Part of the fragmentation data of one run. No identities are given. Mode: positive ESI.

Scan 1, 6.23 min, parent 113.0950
# M/Z;rel. int. %
82.0150;8
88.0210;8
90.9436;4
95.0837;35
98.0197;9
113.0928;100

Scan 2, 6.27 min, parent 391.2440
# M/Z;rel. int. %
114.0988;7
139.1097;7
211.0838;6
245.0380;4
264.0558;5
268.0008;7
313.0769;14
337.0118;5
357.0537;5
359.0803;19
371.2476;8
373.1012;14
377.1454;8
389.0326;5
389.1169;29
389.1741;6
389.2469;4
391.2473;100

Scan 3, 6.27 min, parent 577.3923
# M/Z;rel. int. %
145.0701;4
215.0135;6
230.1349;4
234.0724;4
275.1560;5
345.2213;4
365.1689;4
383.6872;5
403.1134;5
436.9761;6
452.0760;4
564.3300;6
574.2853;6
574.3774;6
575.3812;7
575.4174;6
575.5757;5
577.3937;100

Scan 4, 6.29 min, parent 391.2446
# M/Z;rel. int. %
115.0782;2
138.1324;2
145.0303;3
197.0036;2
219.1475;2
276.0896;2
331.0747;2
341.0652;3
351.2428;3
353.1896;2
356.0972;2
359.0703;3
367.1784;2
369.1845;2
389.1214;22
389.2285;3
389.2695;2
391.2440;100

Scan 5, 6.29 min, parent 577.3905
# M/Z;rel. int. %
133.1039;3
173.1291;4
271.9485;3
312.1546;6
338.1065;4
357.1472;4
393.0991;7
407.1192;5
407.2433;6
408.1998;4
431.2839;3
467.9909;3
531.0588;3
560.3502;3
574.3168;4
575.3824;19
575.4359;3
577.3937;100

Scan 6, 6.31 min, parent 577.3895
# M/Z;rel. int. %
117.0642;5
119.0968;5
164.9190;3
196.0846;4
209.1222;3
256.9786;4
287.0288;7
375.0209;3
400.9809;4
423.0107;4
431.1828;4
493.4675;4
515.0629;4
516.2097;3
546.1594;6
575.3768;11
575.4574;4
577.3884;100

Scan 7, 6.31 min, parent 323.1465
# M/Z;rel. int. %
109.0996;9
135.0033;11
145.0957;9
147.0519;7
154.9296;7
164.0963;13
175.1521;10
177.0076;11
179.0133;13
265.0573;10
299.9177;5
300.7278;11
323.1440;100

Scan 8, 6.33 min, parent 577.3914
# M/Z;rel. int. %
105.0315;9
167.0954;7
173.1327;8
229.0418;6
238.8783;6
246.0383;6
246.0860;8
272.9834;6
274.0437;8
320.0872;7
324.9207;7
353.2655;6
445.4934;7
550.2122;6
575.3220;11
575.3730;21
575.4251;6
577.3917;100

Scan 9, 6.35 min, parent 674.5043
# M/Z;rel. int. %
117.0689;32
117.0847;44
152.9860;35
246.9605;36
300.9542;34
322.9521;43
331.1405;32
343.1125;26
361.2173;38
368.0436;29
448.1877;29
474.2974;32
513.3044;38
620.7910;34
629.2097;40
657.4763;42
658.4893;35
674.4962;100

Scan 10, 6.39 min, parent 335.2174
# M/Z;rel. int. %
99.0831;6
110.1001;10
137.0943;8
193.1250;7
197.0409;6
211.0414;8
249.0911;7
255.3040;6
263.0227;7
269.2618;6
288.1030;8
294.1521;7
312.9487;7
319.1509;9
319.2189;7
331.0029;7
333.2059;6
335.2169;100

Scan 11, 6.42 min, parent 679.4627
# M/Z;rel. int. %
105.0638;7
117.0889;7
131.0882;21
151.1444;8
153.0891;11
163.0569;11
169.0854;8
243.2103;12
261.2217;41
319.9982;10
338.9338;8
338.9869;8
353.2635;23
390.1971;8
407.4373;8
423.2773;8
677.3675;12
679.4674;100

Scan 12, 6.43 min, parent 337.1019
# M/Z;rel. int. %
93.0880;16
125.9627;10
134.1104;7
145.0540;9
148.1087;10
192.0836;11
209.1113;8
236.9364;9
245.1158;12
249.1496;8
250.1516;8
279.9233;10
298.0767;8
319.0582;8
331.2148;13
335.0890;10
335.2105;13
337.1052;100

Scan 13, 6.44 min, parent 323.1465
# M/Z;rel. int. %
125.0888;10
145.0470;9
154.9359;12
194.1256;20
209.0103;9
215.9276;12
227.0584;12
237.1458;16
241.1457;10
253.0854;15
274.9312;10
281.9699;11
307.2533;9
310.0626;10
317.2480;9
318.1108;14
318.9685;11
323.1450;100

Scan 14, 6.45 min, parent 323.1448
# M/Z;rel. int. %
93.0312;22
137.0577;9
138.9292;9
149.1127;15
162.1013;11
167.9184;13
200.1571;10
204.0600;9
220.9761;11
229.1180;16
234.0907;16
239.0618;13
248.9420;12
289.0754;11
293.0446;14
296.0767;10
298.8709;11
323.1467;100

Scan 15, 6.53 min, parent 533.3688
# M/Z;rel. int. %
105.0182;97
121.1025;72
192.8861;59
233.0128;90
247.1294;52
295.0855;86
337.1057;72
355.1306;59
367.0720;59
374.1461;55
392.1437;55
399.8490;69
406.1394;66
429.1685;83
463.0541;66
488.1694;59
531.3085;66
531.3704;100

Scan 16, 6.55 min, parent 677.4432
# M/Z;rel. int. %
99.0782;6
140.0982;4
187.1410;5
209.1156;6
215.0629;4
270.0379;5
281.1279;4
285.9167;5
473.9698;4
505.1949;5
535.6481;4
553.3314;3
593.6574;4
636.4889;4
674.4854;10
675.2522;5
675.4329;10
677.4448;100

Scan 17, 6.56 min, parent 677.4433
# M/Z;rel. int. %
81.0678;4
95.0437;3
119.0758;3
223.9120;7
272.0891;3
280.0749;4
314.1363;4
321.1610;6
349.0264;5
349.1462;3
365.0811;5
365.2241;3
370.1332;4
464.0685;6
465.9258;5
675.4210;7
675.4733;5
677.4425;100

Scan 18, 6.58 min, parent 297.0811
# M/Z;rel. int. %
91.0554;14
165.0180;15
188.9642;14
189.1229;18
191.0021;20
209.0087;17
225.0409;66
227.0272;20
228.9979;19
248.9911;28
265.0163;49
265.9553;17
267.0044;44
268.0009;31
281.0491;100
282.0490;44
283.0294;75
284.0313;28

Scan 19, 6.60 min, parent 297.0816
# M/Z;rel. int. %
190.9999;8
207.0275;9
209.0044;11
225.0413;29
227.0180;9
228.9995;11
248.9875;18
265.0192;30
266.0158;11
266.9969;33
268.0022;11
269.9945;10
281.0486;55
282.0493;17
283.0295;100
284.0253;19
285.0245;8
297.0799;13

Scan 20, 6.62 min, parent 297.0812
# M/Z;rel. int. %
195.0381;6
205.0127;9
207.0305;10
223.0256;12
225.0395;29
248.9832;8
250.9879;8
265.0170;33
266.9962;39
267.9944;13
269.0057;8
270.0164;6
281.0497;50
282.0522;20
283.0305;100
284.0283;18
285.0300;9
297.0789;8

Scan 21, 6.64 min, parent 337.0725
# M/Z;rel. int. %
97.0637;8
123.1147;9
151.0162;14
172.1158;8
211.0630;11
218.8699;9
227.0387;7
243.0000;14
253.9129;17
257.0680;10
261.0114;10
292.9138;10
302.2333;10
302.9864;9
319.1256;10
331.7617;9
335.2590;17
337.0730;100

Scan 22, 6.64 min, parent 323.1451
# M/Z;rel. int. %
81.0607;21
232.9684;25
252.0650;14
262.0764;14
266.0854;17
268.0588;52
291.0610;15
291.0856;11
293.0680;15
293.2550;14
294.0748;68
295.0700;22
295.3683;12
296.7094;17
309.1003;41
323.1412;100

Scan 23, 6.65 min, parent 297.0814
# M/Z;rel. int. %
111.1164;29
127.9805;21
158.0048;24
164.0429;35
173.0792;32
191.0186;35
191.9526;34
207.0373;50
221.1122;22
225.0414;26
226.9982;28
229.0284;37
239.1563;26
266.9961;57
278.2074;28
280.9924;41
282.0483;51
283.0361;100

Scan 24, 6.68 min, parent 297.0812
# M/Z;rel. int. %
127.0747;53
145.1200;55
151.1419;53
159.1107;53
161.1233;53
181.1234;84
187.0814;53
193.1243;100
209.1183;69
220.0977;51
232.0817;64
245.0683;55
249.0136;51
260.9816;51
278.1399;53
281.0531;69
283.0328;64
295.2367;69

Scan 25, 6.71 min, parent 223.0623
# M/Z;rel. int. %
93.0360;81
118.9740;56
159.9731;50
163.0235;53
182.9593;58
187.0391;100
189.0165;50
207.0392;83
208.0227;50
208.9913;61
209.0285;81
210.0127;64

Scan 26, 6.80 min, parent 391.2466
# M/Z;rel. int. %
149.0227;20
182.9657;8
211.1208;11
233.0686;9
240.9838;7
241.0087;14
258.0810;9
269.0848;11
312.1629;7
313.0729;10
314.0210;11
325.1190;7
349.1859;12
356.0830;8
361.1074;7
389.1188;29
389.1938;10
391.2413;100

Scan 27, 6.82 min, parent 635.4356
# M/Z;rel. int. %
119.0402;8
119.1028;6
169.0164;5
203.1436;5
295.9556;5
297.2202;5
318.1342;5
388.1692;4
392.0295;6
405.1995;5
412.8090;6
504.6023;10
526.0203;6
551.1776;6
568.2191;4
633.4095;15
633.4431;10
635.4332;100

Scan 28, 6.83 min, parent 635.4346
# M/Z;rel. int. %
123.1138;5
215.9781;6
278.2188;5
297.9585;6
323.1396;4
333.1703;4
339.1856;10
391.2373;3
408.2003;4
439.2405;6
470.5450;3
545.3627;5
561.5615;4
632.4003;11
633.3636;7
633.4196;10
633.4498;14
635.4296;100

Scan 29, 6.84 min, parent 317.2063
# M/Z;rel. int. %
136.1260;8
141.1294;16
153.0679;8
181.1237;10
183.1021;8
194.0422;8
202.1006;14
209.0092;7
223.0704;6
225.0379;14
227.1413;11
257.0487;9
263.1267;12
276.0881;14
277.2112;7
299.1942;24
315.2386;8
317.2075;100

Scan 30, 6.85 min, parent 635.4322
# M/Z;rel. int. %
131.0828;4
174.1126;5
174.9602;8
223.1130;6
223.1516;5
257.1319;4
277.2152;4
283.1454;4
339.0228;4
339.1872;9
370.6905;8
409.9887;6
545.1734;5
632.3855;7
632.4943;6
633.3728;11
633.4400;5
635.4313;100

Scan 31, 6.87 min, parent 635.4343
# M/Z;rel. int. %
203.1449;11
219.1523;8
219.1715;7
221.0662;9
253.1098;7
277.2221;7
317.1974;11
415.1990;12
424.1744;8
438.0420;8
476.6964;9
504.2587;11
569.2260;8
579.0831;7
587.2073;9
632.3552;11
633.3612;12
635.4399;100

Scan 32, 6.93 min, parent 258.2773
# M/Z;rel. int. %
90.9746;3
91.0509;5
124.9991;3
126.9712;4
161.0217;5
163.1027;4
177.0196;4
188.1181;5
189.1239;2
191.0231;6
192.1515;3
204.1790;3
217.0905;5
217.1906;2
234.9343;3
240.2698;5
253.0347;2
258.2770;100

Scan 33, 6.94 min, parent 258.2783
# M/Z;rel. int. %
93.0593;5
100.0741;5
113.0930;4
116.9907;5
133.0762;3
135.1143;4
150.0512;3
153.0867;5
162.0978;5
179.0369;4
193.1318;8
215.0316;4
222.1481;4
239.1945;5
240.2639;4
245.1948;6
246.2378;4
258.2780;100

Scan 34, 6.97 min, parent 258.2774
# M/Z;rel. int. %
85.1008;5
122.0562;4
147.0443;5
149.0406;4
160.9863;3
217.0487;7
232.0213;8
237.0675;7
239.0631;6
240.2652;6
253.2107;6
255.1361;5
258.2787;100

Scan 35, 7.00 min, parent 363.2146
# M/Z;rel. int. %
105.0747;11
121.1021;10
125.0938;13
139.0087;9
143.0939;12
187.0092;10
207.1363;13
212.1567;10
256.8620;12
264.1285;9
278.0282;15
280.0346;10
287.1570;13
293.1470;10
340.0450;13
355.1572;10
361.2639;15
363.2137;100

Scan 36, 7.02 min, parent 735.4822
# M/Z;rel. int. %
244.0266;8
254.1483;5
275.9370;8
277.2120;5
281.1899;6
318.1857;5
329.1776;7
333.2399;5
420.2999;6
572.3482;5
574.3892;6
600.0746;5
603.4008;5
604.3759;6
653.0237;7
662.7552;5
733.4713;13
735.4805;100

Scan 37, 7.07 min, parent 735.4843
# M/Z;rel. int. %
259.1075;3
262.1039;3
281.1716;4
291.2176;3
418.1312;3
422.1254;3
425.0365;4
432.2412;4
476.3065;5
504.3246;3
538.1716;3
610.3737;3
635.1353;3
684.6999;3
731.5338;3
732.3832;3
733.4706;3
735.4861;100

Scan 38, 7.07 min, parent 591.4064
# M/Z;rel. int. %
81.0678;9
149.1254;9
227.1278;5
241.0172;9
241.0589;9
262.0513;14
289.0710;12
314.2081;11
323.1930;5
369.1508;7
387.1352;7
448.9770;7
461.0913;17
470.1496;6
588.4844;10
589.2884;8
589.3318;9
591.4135;100

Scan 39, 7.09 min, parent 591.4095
# M/Z;rel. int. %
95.0470;10
105.0649;10
155.1007;14
179.0127;10
257.1398;10
265.1438;11
331.1833;8
349.1683;6
376.0423;12
410.9509;10
425.0965;6
431.9633;10
448.1698;6
481.1339;7
553.4424;13
572.4120;16
574.9949;11
591.4035;100

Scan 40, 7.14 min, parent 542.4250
# M/Z;rel. int. %
101.0961;38
117.0908;100
127.0292;45
150.9656;34
175.0907;39
201.0932;44
223.1278;36
233.1768;41
253.0685;36
255.1486;47
278.9939;34
315.2170;47
387.1450;50
434.1886;59
511.0100;48
527.3131;41
539.2836;48
542.4291;62

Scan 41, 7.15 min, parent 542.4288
# M/Z;rel. int. %
117.0897;38
118.0954;13
229.9417;18
233.1495;16
233.1749;13
320.0688;16
342.9158;14
395.4832;26
407.2839;14
464.6981;16
492.1774;14
493.9263;13
498.4959;16
505.5493;16
519.8723;16
539.9953;17
540.2670;20
542.4276;100

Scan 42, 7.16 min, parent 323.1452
# M/Z;rel. int. %
81.0701;12
102.0884;15
145.0355;16
153.9726;14
193.1195;13
193.1913;10
194.0027;13
211.0346;14
218.9761;14
220.1125;11
236.9731;13
257.0358;13
275.2061;15
283.0864;13
287.1556;13
301.2315;11
303.8716;14
323.1466;100

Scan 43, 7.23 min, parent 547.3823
# M/Z;rel. int. %
178.0176;8
277.9438;12
312.9296;11
313.0843;11
346.9702;10
359.2015;15
359.6925;9
361.2712;12
366.2005;9
417.1457;14
424.9086;12
428.8828;12
441.3728;19
449.1269;16
478.1506;12
519.4414;11
541.7249;8
547.3774;100

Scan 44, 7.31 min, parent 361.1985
# M/Z;rel. int. %
151.9971;8
158.9025;8
179.0855;14
249.8691;11
263.0045;11
277.8311;12
305.1291;9
317.9356;7
341.1190;7
351.1645;9
361.1986;100

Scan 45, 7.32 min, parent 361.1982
# M/Z;rel. int. %
95.0171;9
120.0259;8
235.0828;8
243.0164;6
248.0972;9
248.9799;6
251.1304;6
261.0876;6
265.1205;7
270.0561;8
273.1223;6
279.2256;8
303.1941;6
324.0625;9
341.8892;7
355.7245;11
359.2391;9
361.1979;100

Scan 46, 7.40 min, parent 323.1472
# M/Z;rel. int. %
128.0175;13
155.0761;10
206.1757;12
263.0176;10
266.1400;11
267.1716;20
278.1483;11
282.0520;13
282.1623;10
293.6767;10
295.6823;11
298.2291;10
298.7479;13
301.1044;15
307.1260;11
309.7685;10
312.8945;10
323.1463;100

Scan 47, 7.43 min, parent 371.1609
# M/Z;rel. int. %
109.0969;9
124.9657;9
155.1055;6
179.0592;11
203.9877;10
216.0089;8
229.0484;13
240.9772;13
253.1903;7
281.1523;7
282.2786;11
285.2050;10
310.0943;10
312.2938;7
314.0651;8
346.2154;17
361.2438;9
371.1664;100

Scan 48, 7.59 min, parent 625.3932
# M/Z;rel. int. %
87.0781;7
142.0562;4
202.0694;3
205.1187;3
216.0987;4
219.1137;3
300.9182;3
327.9127;4
349.1548;3
351.1818;3
375.1949;3
420.5151;3
441.4886;3
458.0356;3
502.2788;3
538.7770;3
623.2520;3
625.3957;100

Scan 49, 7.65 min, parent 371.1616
# M/Z;rel. int. %
143.0822;14
156.1783;10
195.1434;10
227.1225;12
296.0555;7
328.2007;9
329.1739;8
346.2148;18
352.0936;5
371.1670;100

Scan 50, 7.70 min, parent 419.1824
# M/Z;rel. int. %
175.1370;11
190.1247;14
246.0526;8
258.8916;9
299.2290;17
304.9577;8
311.2879;9
360.1610;10
361.2877;8
375.1649;10
379.9968;9
390.7163;9
401.1525;13
407.3760;9
407.6629;11
411.6814;11
417.2675;12
419.1831;100

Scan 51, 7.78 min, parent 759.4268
# M/Z;rel. int. %
131.0854;5
143.0303;6
154.0741;5
177.0415;6
268.1833;5
277.2113;6
303.2043;6
388.6971;7
394.1111;6
465.2075;8
472.5263;7
519.8189;5
563.6008;6
638.1996;7
639.0960;5
646.0256;5
721.2531;5
759.4263;100

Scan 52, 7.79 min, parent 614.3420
# M/Z;rel. int. %
105.0683;24
124.0811;12
125.0534;11
133.0818;10
188.1130;10
225.0706;12
297.1309;10
359.0439;13
393.2243;14
407.1806;13
438.7850;10
508.2701;10
528.2605;9
552.3137;9
611.2421;10
611.3297;13
611.8196;13
614.3362;100

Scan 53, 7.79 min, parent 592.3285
# M/Z;rel. int. %
89.0587;19
105.0684;41
149.0879;13
164.1102;12
188.1009;30
225.1303;17
283.1465;16
295.1269;12
373.2357;11
401.2287;12
469.1288;15
532.2726;12
543.2537;20
589.2997;37
589.8036;12
589.8510;14
590.0319;12
592.3235;100

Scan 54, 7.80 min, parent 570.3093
# M/Z;rel. int. %
81.0329;4
105.0687;39
106.0717;9
166.0856;11
177.1062;6
183.0726;5
199.0958;7
210.1146;5
234.1259;6
257.1400;4
331.1640;4
347.1638;6
396.1953;5
455.7534;4
506.2725;5
567.2981;16
567.8151;19
570.3076;100

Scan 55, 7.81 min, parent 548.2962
# M/Z;rel. int. %
105.0695;45
107.0740;6
166.0874;5
177.1132;11
251.0830;5
267.2043;6
269.1535;8
272.2563;5
295.1016;7
303.1485;5
314.1814;5
335.9794;5
433.6902;5
497.2895;5
545.2881;13
545.7883;28
546.3240;7
548.2954;100

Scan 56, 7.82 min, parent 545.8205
# M/Z;rel. int. %
105.0673;100
106.0724;40
157.1011;16
178.1114;12
181.0332;17
188.0795;15
191.1014;11
250.0770;13
262.1270;24
348.0798;12
358.2085;13
383.1998;13
415.0574;12
486.2732;16
497.2205;13
507.9784;16
543.1309;12
543.3658;18

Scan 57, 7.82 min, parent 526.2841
# M/Z;rel. int. %
105.0678;47
144.0764;10
153.0887;7
165.0925;7
171.1192;11
226.1047;10
226.1347;8
309.6635;8
355.8792;8
409.8187;9
425.7007;7
436.8942;8
447.5398;8
485.1122;8
523.2733;21
523.7692;16
524.2778;10
526.2812;100

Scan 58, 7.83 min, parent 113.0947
# M/Z;rel. int. %
77.9979;10
90.9455;6
95.0886;5
101.0100;7
113.0948;100

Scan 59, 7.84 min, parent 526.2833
# M/Z;rel. int. %
89.0571;25
105.0705;66
144.0783;15
153.0858;11
193.1188;11
204.1025;21
232.9315;9
253.0845;9
309.0137;9
313.1846;13
331.1674;9
352.2182;13
374.8475;12
387.2371;9
403.4187;10
439.3024;12
524.2689;10
526.2848;100

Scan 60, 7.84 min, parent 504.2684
# M/Z;rel. int. %
89.0555;18
105.0678;87
105.0842;11
175.0940;14
188.0654;14
211.1143;14
211.1609;11
262.1704;13
314.0701;15
314.2387;11
388.9738;11
405.2094;14
443.1501;11
456.7178;11
464.2591;14
501.2866;13
501.7886;37
504.2724;100

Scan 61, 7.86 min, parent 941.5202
# M/Z;rel. int. %
147.0793;10
310.1860;10
331.1676;7
376.2011;10
392.2025;9
402.9183;10
414.7661;10
465.0996;8
512.4487;8
520.9705;8
526.0519;9
536.9619;8
757.3688;10
767.2531;10
924.4692;10
937.5645;10
937.5919;11
941.5283;100

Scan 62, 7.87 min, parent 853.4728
# M/Z;rel. int. %
131.0621;6
177.1095;5
184.1033;4
243.1253;7
259.1379;7
288.1493;5
365.1664;6
435.2206;4
642.6294;4
648.2691;6
692.4110;5
695.8390;4
746.3893;4
809.0183;4
849.5399;15
850.5498;10
851.5764;11
853.4684;100

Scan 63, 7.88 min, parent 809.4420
# M/Z;rel. int. %
89.0613;6
148.1146;6
157.0051;7
172.0667;6
215.0895;9
221.1405;5
259.1133;6
307.1907;5
440.9205;5
469.5732;5
492.8753;5
507.2697;5
515.3304;5
582.1543;5
655.1069;6
666.5511;5
788.4567;7
809.4432;100

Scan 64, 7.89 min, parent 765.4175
# M/Z;rel. int. %
171.0572;6
203.0830;9
213.1622;9
217.0770;6
308.8732;6
315.1497;7
327.1199;6
360.8704;5
405.2096;6
421.2272;6
492.8573;10
562.9045;7
598.4590;7
603.9404;6
640.3559;8
694.2136;8
745.4344;6
765.4146;100

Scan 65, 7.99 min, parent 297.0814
# M/Z;rel. int. %
91.0525;21
209.0155;24
211.9868;18
221.0106;26
225.0393;72
226.0405;19
228.9950;25
239.0242;19
241.0373;21
249.9877;19
265.0231;22
266.9969;87
281.0143;22
281.0455;46
282.0635;47
283.0261;100
284.0329;27
285.0384;21

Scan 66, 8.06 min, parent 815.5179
# M/Z;rel. int. %
157.0817;3
199.0942;4
245.1043;3
287.1408;5
291.2343;3
303.1207;3
303.1745;2
365.2435;2
392.2572;2
551.3127;3
559.3698;3
567.2898;3
631.2221;3
729.4066;12
730.4114;7
811.5633;7
812.5891;3
815.5128;100

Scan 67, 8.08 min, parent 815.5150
# M/Z;rel. int. %
150.1208;2
232.0900;2
245.1136;2
271.1572;3
291.2283;2
292.2357;2
397.2595;2
400.0430;1
463.2458;3
551.3061;1
639.4217;2
729.4053;6
730.3965;3
743.4139;1
795.5410;2
811.5632;7
812.5754;3
815.5142;100

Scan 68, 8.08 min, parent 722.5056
# M/Z;rel. int. %
89.0573;17
121.0612;28
133.1002;16
142.1217;13
157.0981;13
218.0656;14
247.2084;27
253.1629;12
260.1230;18
409.0675;15
463.2502;18
524.6677;12
599.8195;12
639.3488;14
641.3481;19
658.6898;13
705.4633;50
722.5110;100

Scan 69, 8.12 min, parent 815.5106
# M/Z;rel. int. %
107.0728;1
127.0396;2
199.0911;3
243.1252;2
391.1880;1
463.2523;1
501.2277;1
524.2679;2
598.3235;1
667.4208;1
689.3811;1
729.3985;4
762.3756;1
811.5603;3
812.5220;1
812.5601;2
813.5700;1
815.5104;100

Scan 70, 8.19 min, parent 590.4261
# M/Z;rel. int. %
89.0581;28
127.1402;8
133.0827;26
177.1133;12
191.1183;6
247.2042;27
291.2326;10
356.2341;9
383.1714;5
395.0965;6
447.2716;9
509.2692;7
529.3734;6
566.8482;6
573.3944;43
574.4335;6
575.4136;6
590.4327;100

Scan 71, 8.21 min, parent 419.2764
# M/Z;rel. int. %
98.9808;5
141.0523;5
154.9965;3
155.1069;2
173.1335;5
183.0400;21
214.0223;3
237.2238;4
294.1404;3
303.2166;4
309.2220;5
314.2047;5
333.1654;7
347.0671;4
415.1813;3
417.2291;5
417.3035;8
419.2802;100

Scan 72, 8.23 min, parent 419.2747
# M/Z;rel. int. %
85.0931;12
98.9826;16
121.0134;14
183.0380;32
185.0125;8
259.2304;12
342.7910;7
357.2350;5
385.1885;6
393.1968;9
405.1118;8
419.2734;100

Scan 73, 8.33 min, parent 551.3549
# M/Z;rel. int. %
104.9395;4
123.0721;4
127.0328;3
173.0741;3
199.0938;3
259.1534;4
285.1320;3
350.9695;5
417.1120;5
430.9167;3
444.0414;4
450.9986;4
513.6917;4
532.0127;5
539.4843;4
548.3503;7
548.3912;4
551.3597;100

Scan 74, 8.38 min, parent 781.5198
# M/Z;rel. int. %
127.0374;9
245.1344;7
258.2504;9
305.1290;8
306.0187;12
449.5158;12
453.3624;7
471.9107;9
535.1089;9
559.2752;7
586.6699;9
624.2476;12
704.5721;8
743.3123;9
766.3644;12
778.4204;10
779.4725;8
781.5300;100

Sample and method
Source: Citrus sinensis
Acquired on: maXis 4G
This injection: material: leaf; strain: Valencia orange; extract: ethanol
Dataset: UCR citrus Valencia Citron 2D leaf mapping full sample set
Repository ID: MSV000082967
